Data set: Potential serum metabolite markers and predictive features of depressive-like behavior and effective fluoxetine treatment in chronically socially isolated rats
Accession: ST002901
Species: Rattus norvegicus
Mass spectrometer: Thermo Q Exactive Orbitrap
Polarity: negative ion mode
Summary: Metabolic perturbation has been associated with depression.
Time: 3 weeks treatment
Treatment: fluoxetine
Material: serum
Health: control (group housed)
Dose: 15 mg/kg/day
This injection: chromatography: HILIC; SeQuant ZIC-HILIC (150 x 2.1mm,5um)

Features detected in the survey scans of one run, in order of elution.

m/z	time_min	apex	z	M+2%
258.0387	13.76	8.7e4	-	-
161.0578	13.76	6.9e4	-	-
146.9842	13.76	6.0e4	-	-
136.0892	13.76	4.1e4	-	-
180.0788	13.76	3.7e4	-	-
242.0521	13.76	3.5e4	-	-
197.9638	13.76	2.5e4	-	-
259.1200	13.76	2.4e4	-	-
217.0301	13.76	2.2e4	-	-
217.0834	13.76	2.0e4	-	-
326.9033	13.76	1.6e4	-	-
171.0074	13.76	1.6e4	-	-
89.0075	13.76	1.5e4	-	-
211.9141	13.76	1.5e4	-	-
213.9112	13.76	1.2e4	-	-
238.9321	13.76	1.0e4	-	-
233.1549	13.76	1.0e4	-	-
428.9612	13.76	1.0e4	-	-
564.3309	13.76	9.4e3	-	-
89.0102	13.76	9.3e3	-	-
152.0364	13.76	8.4e3	-	-
273.1204	13.82	9.9e4	-	-
660.7098	13.82	1.7e4	-	-
148.9198	13.82	1.4e4	-	-
77.0157	13.82	1.3e4	-	-
333.0593	13.88	2.9e5	-	-
157.0879	13.88	9.7e3	-	-
356.0987	13.93	9.8e4	-	-
78.9590	13.93	2.1e4	-	-
506.0632	13.93	2.0e4	-	-
294.0692	13.93	1.9e4	-	-
145.0994	13.93	1.8e4	-	-
186.9237	13.93	1.3e4	-	-
95.0257	13.93	1.3e4	-	-
145.0881	13.93	1.3e4	-	-
194.1041	13.93	1.1e4	-	-
833.3766	13.93	9.7e3	-	-
245.0527	13.93	8.1e3	-	-
201.0388	13.99	3.3e5	1	-
370.0883	13.99	2.6e5	1	-
